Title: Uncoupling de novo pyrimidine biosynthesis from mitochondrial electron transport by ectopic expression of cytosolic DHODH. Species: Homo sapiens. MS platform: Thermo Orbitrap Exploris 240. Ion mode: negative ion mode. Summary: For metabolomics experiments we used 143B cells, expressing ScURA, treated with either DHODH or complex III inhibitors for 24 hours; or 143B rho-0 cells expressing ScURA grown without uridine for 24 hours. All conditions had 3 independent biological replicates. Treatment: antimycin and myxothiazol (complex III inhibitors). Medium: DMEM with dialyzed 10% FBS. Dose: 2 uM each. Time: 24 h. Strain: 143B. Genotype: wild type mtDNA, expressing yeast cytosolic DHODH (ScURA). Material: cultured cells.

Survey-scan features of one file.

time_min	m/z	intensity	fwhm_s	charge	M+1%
14.86	320.843	6.8e5	8	-	-
14.86	570.728	6.4e5	12	-	-
14.86	274.887	5.7e5	15	-	-
14.86	384.815	5.3e5	11	-	-
14.86	238.859	5.2e5	8	-	-
14.86	480.737	4.4e5	10	-	-
14.86	304.869	4.3e5	11	-	-
14.86	586.702	3.7e5	10	-	-
14.86	404.825	3.5e5	8	-	-
14.86	615.723	3.5e5	7	-	-
14.86	692.666	3.4e5	12	-	-
14.86	360.797	3.4e5	8	-	-
14.86	290.861	3.2e5	12	-	-
14.86	162.947	2.8e5	17	-	-
14.86	360.835	2.8e5	8	-	-
14.86	520.729	2.3e5	9	-	-
14.86	396.825	2.2e5	8	-	-
14.86	602.675	2.0e5	7	-	-
14.86	336.817	1.8e5	6	-	-
14.86	623.710	1.7e5	12	-	-
14.86	158.950	1.7e5	9	-	-
14.86	119.002	1.5e5	11	-	-
14.87	398.791	1.1e6	9	-	-
14.87	358.799	1.0e6	10	-	-
14.87	194.908	1.0e6	12	-	-
14.87	234.894	4.0e5	21	-	-
14.87	466.761	4.0e5	9	-	-
14.87	216.916	3.5e5	9	-	-
14.87	74.968	2.5e5	19	-	-
14.87	482.735	2.3e5	7	-	-
14.87	442.781	2.1e5	10	-	-
14.87	141.974	2.1e5	15	-	-
14.87	200.903	2.1e5	10	-	-
14.87	238.898	1.7e5	12	-	-
14.87	506.754	1.7e5	10	-	-
14.87	502.771	1.4e5	7	-	-
14.87	694.664	1.1e5	7	-	-
14.89	198.905	1.3e6	10	-	-
14.89	212.912	1.1e6	17	-	-
14.89	278.852	5.8e5	11	-	-
14.89	156.914	2.6e5	11	-	-
14.90	166.957	1.1e6	22	-	-
14.90	564.720	3.2e5	9	-	-
14.90	250.868	2.0e5	14	-	-
14.90	654.710	1.6e5	16	-	-
14.90	708.640	1.5e5	7	-	-
14.92	456.776	3.2e5	10	-	-
14.92	631.697	2.1e5	8	-	-
14.92	130.051	1.1e5	7	-	-
14.93	449.790	2.1e5	12	-	-
14.93	420.799	2.1e5	9	-	-
14.93	462.796	1.6e5	5	-	-
14.95	252.905	3.4e5	18	-	-
14.95	501.771	2.7e5	14	-	-
14.95	572.726	2.2e5	13	-	-
14.95	412.799	1.2e5	5	-	-
14.97	163.062	2.1e5	19	-	-
14.97	685.678	1.5e5	7	-	-
14.97	102.056	1.4e5	8	-	-
15.00	269.249	1.6e5	19	-	-
15.00	165.041	1.4e5	9	-	-
15.01	60.986	5.0e5	8	-	-
15.01	89.043	1.5e5	33	-	-
15.03	782.657	2.9e5	6	-	-
15.03	502.789	1.5e5	10	-	-
15.03	425.828	1.3e5	10	-	-
15.04	652.731	1.9e5	7	-	-
15.04	568.761	1.8e5	11	-	-
15.04	185.155	1.6e5	13	-	-
15.04	485.797	1.5e5	6	-	-
15.04	285.271	1.4e5	10	-	-
15.04	88.040	9.1e4	5	-	-
15.06	138.942	1.3e6	9	-	-
15.06	371.846	4.4e5	8	-	-
15.06	417.824	2.6e5	10	-	-
15.06	511.779	2.5e5	7	-	-
15.06	433.816	1.5e5	7	-	-
15.06	705.713	9.7e4	6	-	-
15.08	408.854	1.5e6	3	-	-
15.08	506.832	9.8e5	6	-	-
15.08	628.770	9.5e5	16	-	-
15.08	522.806	9.3e5	4	-	-
15.08	538.780	7.7e5	7	-	-
15.08	375.868	6.9e5	4	-	-
15.08	644.744	6.7e5	8	-	-
15.08	562.798	6.2e5	6	-	-
15.08	578.772	4.9e5	6	-	-
15.08	363.859	4.3e5	14	-	-
15.08	856.672	3.8e5	3	-	-
15.08	575.788	3.6e5	8	-	-
15.08	750.708	2.5e5	9	-	-
15.08	689.739	2.2e5	13	-	-
15.08	430.993	2.0e5	14	-	-
15.09	389.841	2.1e5	9	-	-
15.09	166.994	1.9e5	23	-	-
15.09	591.762	1.9e5	8	-	-
15.09	462.797	1.2e5	7	-	-
15.11	60.999	4.8e5	8	-	-
15.11	503.792	3.3e5	4	-	-
15.11	603.772	1.8e5	6	-	-
15.12	383.855	3.7e5	12	-	-
15.12	409.837	2.8e5	15	-	-
15.12	450.810	2.6e5	9	-	-
15.12	656.753	2.1e5	8	-	-
15.12	766.683	1.9e5	10	-	-
15.12	611.758	1.7e5	11	-	-
15.12	131.071	1.1e5	11	-	-
15.14	355.872	7.5e5	19	-	-
15.14	165.041	1.7e5	23	-	-
15.14	662.738	1.6e5	7	-	-
15.15	601.770	2.6e5	27	-	-
15.15	648.767	1.9e5	13	-	-
15.15	176.961	1.1e5	10	-	-
15.17	408.854	8.0e5	18	-	-
15.17	568.784	2.8e5	20	-	-
15.17	85.030	2.6e5	21	-	-
15.17	674.748	2.1e5	12	-	-
15.19	68.014	2.6e5	12	-	-
15.19	780.713	1.9e5	7	-	-
15.19	86.025	1.9e5	9	-	-
15.19	746.745	1.3e5	8	-	-
15.20	699.747	2.6e5	10	-	-
15.22	347.885	6.9e5	16	-	-
15.22	567.801	2.6e5	19	-	-
15.22	469.824	1.6e5	14	-	-
15.22	199.000	1.6e5	21	-	-
15.22	205.160	1.3e5	8	-	-
15.23	440.860	7.9e5	19	-	-
15.23	367.881	7.1e5	16	-	-
15.23	609.756	2.1e5	21	-	-
15.23	529.809	1.8e5	13	-	-
15.23	102.056	1.6e5	15	-	-
15.23	787.716	1.6e5	7	-	-
15.25	507.815	2.5e5	17	-	-
15.25	795.704	2.0e5	8	-	-
15.25	95.025	1.7e5	9	-	-
15.25	213.150	1.5e5	8	-	-
15.25	88.040	1.2e5	13	-	-
15.25	587.797	1.2e5	13	-	-
15.26	61.000	6.5e5	5	-	-
15.26	60.987	5.9e5	5	-	-
15.26	546.824	3.7e5	11	-	-
15.26	673.765	2.7e5	15	-	-
15.26	638.778	2.7e5	7	-	-
15.26	640.779	2.1e5	15	-	-
15.26	560.797	2.1e5	16	-	-
15.26	585.795	2.0e5	14	-	-
15.26	619.764	1.0e5	6	-	-
15.28	479.831	5.0e5	14	-	-
15.28	373.867	4.9e5	16	-	-
15.28	613.779	3.0e5	11	-	-
15.28	691.761	1.8e5	8	-	-
15.28	621.766	1.8e5	20	-	-
15.28	213.186	1.4e5	10	-	-
15.29	593.782	4.6e5	10	-	-
15.29	427.832	2.1e5	27	-	-
15.29	693.762	1.9e5	11	-	-
15.29	566.782	1.8e5	9	-	-
15.29	559.814	1.5e5	7	-	-
15.29	239.140	1.3e5	15	-	-
15.31	381.854	4.3e5	17	-	-
15.31	646.765	3.1e5	12	-	-
15.31	666.761	2.6e5	6	-	-
15.31	665.779	2.6e5	7	-	-
15.31	824.725	2.4e5	10	-	-
15.31	157.123	2.1e5	44	-	-
15.33	78.959	4.4e5	54	-	-
15.33	536.813	4.1e5	23	-	-
15.33	558.795	3.4e5	10	-	-
15.33	281.161	2.1e5	32	-	-
15.34	393.863	5.3e5	19	-	-
15.34	401.850	4.6e5	27	-	-
15.34	513.800	2.4e5	22	-	-
15.34	224.165	1.2e5	6	-	-
15.36	446.845	4.9e5	9	-	-
15.36	162.982	1.8e5	37	-	-
15.36	552.810	1.7e5	17	-	-
15.36	166.994	1.7e5	7	-	-
15.36	213.150	1.5e5	4	-	-
15.37	487.818	4.6e5	17	-	-
15.37	442.823	4.0e5	14	-	-
15.37	320.885	3.0e5	12	-	-
15.37	452.830	2.6e5	14	-	-
15.37	476.827	1.5e5	9	-	-
15.39	426.849	4.4e5	17	-	-
15.39	342.895	3.5e5	40	-	-
15.39	87.045	2.1e5	25	-	-
15.39	348.868	2.1e5	15	-	-
15.39	185.155	2.0e5	19	-	-
15.39	707.734	1.9e5	13	-	-
15.39	500.823	1.5e5	5	-	-
15.39	828.690	1.2e5	7	-	-
15.41	340.881	3.6e5	25	-	-
15.41	389.841	2.2e5	9	-	-
15.42	434.836	6.4e5	21	-	-
15.42	470.841	3.9e5	21	-	-
15.42	454.832	3.6e5	30	-	-
15.42	460.818	2.8e5	25	-	-
15.42	680.733	2.5e5	12	-	-
15.42	586.779	2.0e5	6	-	-
15.44	495.805	3.2e5	27	-	-
15.44	302.890	2.2e5	10	-	-
15.44	468.804	1.9e5	28	-	-
15.44	472.827	1.8e5	18	-	-
15.45	552.787	3.7e5	36	-	-
15.45	476.792	2.8e5	13	-	-
15.45	480.814	2.5e5	15	-	-
15.45	419.844	2.4e5	13	-	-
15.45	642.777	2.0e5	20	-	-
15.45	193.108	1.7e5	8	-	-
15.45	284.898	1.6e5	6	-	-
15.47	533.796	2.5e5	20	-	-
15.47	399.848	2.1e5	11	-	-
15.47	590.743	1.6e5	4	-	-
15.50	199.170	5.4e5	51	-	-
15.50	430.849	4.7e5	31	-	-
15.50	658.751	2.6e5	26	-	-
15.50	115.076	2.1e5	14	-	-
15.50	674.725	1.5e5	10	-	-
15.52	407.835	4.3e5	8	-	-
15.52	94.991	2.8e5	10	-	-
15.52	568.783	2.0e5	5	-	-
15.52	503.792	1.8e5	8	-	-
15.53	60.990	5.8e5	9	-	-
15.53	462.819	2.6e5	32	-	-
15.53	544.812	1.2e5	10	-	-
15.55	574.769	3.6e5	31	-	-
15.55	488.801	2.5e5	10	-	-
15.55	271.228	1.9e5	12	-	-
15.55	396.844	1.8e5	13	-	-
15.55	220.887	1.8e5	13	-	-
15.55	415.822	1.8e5	9	-	-
15.55	102.056	1.6e5	17	-	-
15.55	582.755	1.5e5	5	-	-
15.55	255.224	1.2e5	6	-	-
15.58	404.831	2.0e5	8	-	-
15.58	71.014	1.8e5	7	-	-
15.58	450.810	1.4e5	9	-	-
15.59	86.975	9.5e5	25	-	-
15.59	162.960	8.6e5	12	-	-
15.59	568.761	2.5e5	8	-	-
15.59	184.961	2.1e5	80	-	-
15.59	536.777	1.4e5	13	-	-
15.61	106.041	8.2e5	5	-	-
15.61	83.025	8.0e5	4	-	-
15.61	116.929	5.5e5	7	-	-
15.61	364.877	4.9e5	30	-	-
15.61	109.041	4.7e5	13	-	-
15.61	486.815	3.3e5	32	-	-
15.61	213.150	2.0e5	30	-	-
15.61	86.025	1.4e5	8	-	-
15.61	249.885	1.3e5	12	-	-
15.63	324.885	2.6e5	25	-	-
15.63	298.906	2.6e5	35	-	-
15.63	475.808	2.5e5	10	-	-
15.63	185.082	1.5e5	22	-	-
15.63	128.997	1.4e5	33	-	-
15.63	502.789	1.4e5	14	-	-
15.63	171.066	1.2e5	9	-	-
15.64	199.170	6.3e5	95	-	-
15.66	446.823	4.0e5	28	-	-
15.66	389.841	1.7e5	9	-	-
15.66	224.166	1.4e5	13	-	-
15.66	165.041	1.3e5	10	-	-
15.67	143.108	1.9e5	28	-	-
15.69	380.851	4.6e5	20	-	-
15.69	82.030	1.7e5	40	-	-
15.69	566.794	1.3e5	7	-	-
15.70	78.959	3.4e5	11	-	-
15.70	162.982	1.7e5	15	-	-
15.72	560.786	2.3e5	9	-	-
15.72	68.996	1.9e5	65	-	-
15.74	258.913	8.9e5	56	-	-
15.74	226.862	4.6e5	90	-	-
15.74	340.858	2.7e5	32	-	-
15.74	582.769	2.4e5	20	-	-
15.74	478.840	2.3e5	55	-	-
15.74	494.815	2.2e5	26	-	-
15.74	96.009	1.7e5	8	-	-
15.75	271.228	1.7e5	14	-	-
15.77	60.991	6.3e5	12	-	-
15.77	428.828	1.1e5	7	-	-
15.80	218.921	3.7e5	49	-	-
15.80	226.864	3.3e5	8	-	-
15.80	424.853	1.5e5	16	-	-
15.81	61.000	4.7e5	8	-	-
15.85	109.041	5.9e5	7	-	-
15.85	652.768	2.2e5	16	-	-
15.85	331.000	1.8e5	5	-	-
15.85	60.968	1.5e5	20	-	-
15.86	61.006	1.6e5	9	-	-
15.86	248.887	1.1e5	7	-	-
15.88	274.887	4.7e5	39	-	-
15.88	454.822	3.4e5	24	-	-
15.88	86.025	9.3e4	5	-	-
15.89	61.000	5.5e5	9	-	-
15.89	213.186	1.3e5	6	-	-
15.89	121.029	1.1e5	7	-	-
15.91	60.986	4.7e5	5	-	-
15.91	61.002	2.4e5	15	-	-
15.91	165.041	1.7e5	7	-	-
15.91	216.925	1.5e5	7	-	-
15.91	227.165	1.1e5	14	-	-
15.92	432.840	4.5e5	14	-	-
15.92	94.993	1.3e5	9	-	-
15.94	252.905	2.1e5	44	-	-
15.94	185.155	1.9e5	65	-	-
15.94	200.174	1.5e5	7	-	-
15.95	416.866	7.2e5	34	-	-
15.95	131.071	1.9e5	10	-	-
15.95	80.012	1.2e5	7	-	-
15.97	438.848	4.3e5	28	-	-
15.97	410.858	3.6e5	26	-	-
15.97	608.804	2.5e5	20	-	-
15.97	234.894	2.4e5	31	-	-
15.99	394.872	1.4e5	12	-	-
16.00	394.884	7.9e5	95	-	-
16.00	614.812	3.3e5	19	-	-
16.02	60.987	5.6e5	16	-	-
16.02	249.885	1.9e5	15	-	-
16.02	71.014	1.7e5	11	-	-
16.03	106.041	6.2e5	8	-	-
16.03	83.025	5.6e5	5	-	-
16.03	586.822	2.0e5	14	-	-
16.03	68.996	1.6e5	8	-	-
16.05	86.025	2.0e5	7	-	-
16.05	99.020	1.2e5	6	-	-
16.06	156.946	1.3e6	40	-	-
16.06	212.913	4.8e5	12	-	-
16.06	143.071	2.4e5	9	-	-
16.06	269.249	2.3e5	66	-	-
16.08	226.865	3.2e5	7	-	-
16.08	388.876	1.9e5	16	-	-
16.08	131.071	1.8e5	13	-	-
16.08	115.076	1.2e5	8	-	-
16.10	630.786	2.2e5	22	-	-
16.11	191.020	2.6e5	66	-	-
16.11	199.000	1.9e5	10	-	-
16.13	285.271	2.5e5	34	-	-
16.17	93.001	1.7e5	18	-	-
16.19	248.887	2.4e5	48	-	-
16.19	72.009	1.4e5	15	-	-
16.20	61.005	2.1e5	16	-	-
16.20	165.041	1.8e5	14	-	-
16.22	83.025	1.3e6	4	-	-
16.22	106.041	1.1e6	8	-	-
16.22	109.041	8.6e5	6	-	-
16.22	68.014	5.2e5	6	-	-
16.22	592.830	4.1e5	26	-	-
16.22	136.052	4.1e5	6	-	-
16.22	95.025	3.5e5	17	-	-
16.22	91.030	3.2e5	9	-	-
16.22	134.036	2.3e5	19	-	-
16.22	98.967	2.2e5	33	-	-
16.22	175.062	1.8e5	9	-	-
16.22	184.961	1.4e5	9	-	-
16.22	161.046	1.0e5	7	-	-
16.24	297.244	2.5e5	26	-	-
16.24	162.982	2.0e5	32	-	-
16.27	84.009	1.8e5	23	-	-
16.30	570.848	7.1e5	80	-	-
16.30	213.150	1.5e5	18	-	-
16.31	428.822	1.7e5	12	-	-
16.35	249.885	2.6e5	18	-	-
16.36	60.991	5.4e5	4	-	-
16.36	60.986	5.4e5	5	-	-
16.36	768.794	2.2e5	26	-	-
16.36	111.020	1.8e5	6	-	-
16.38	83.025	1.0e6	7	-	-
16.38	388.867	1.5e5	7	-	-
16.39	116.929	5.8e5	7	-	-
16.39	86.025	2.5e5	9	-	-
16.41	165.041	1.7e5	5	-	-
16.41	410.986	1.4e5	14	-	-
16.42	115.076	1.7e5	36	-	-
16.42	406.840	1.6e5	7	-	-
16.42	105.056	9.3e4	10	-	-
16.44	374.878	2.9e5	12	-	-
16.44	396.860	2.0e5	47	-	-
16.44	281.161	1.8e5	34	-	-
16.44	71.014	1.7e5	17	-	-
16.46	372.902	1.5e6	83	-	-
16.46	256.918	1.6e5	10	-	-
16.46	285.271	1.6e5	24	-	-
16.47	163.062	2.0e5	31	-	-
16.47	274.886	1.4e5	7	-	-
16.49	72.993	1.5e5	8	-	-
16.50	331.000	1.1e5	18	-	-
16.52	93.001	1.5e5	12	-	-
16.53	143.071	1.8e5	11	-	-
16.53	146.025	1.3e5	10	-	-
16.53	234.894	1.1e5	7	-	-
16.53	669.821	1.1e5	10	-	-
16.55	410.858	1.5e5	17	-	-
16.56	116.929	1.0e6	5	-	-
16.56	438.848	3.2e5	12	-	-
16.56	122.968	1.6e5	7	-	-
16.58	572.824	1.8e5	7	-	-
16.60	176.961	3.0e5	7	-	-
16.60	272.934	1.4e5	29	-	-
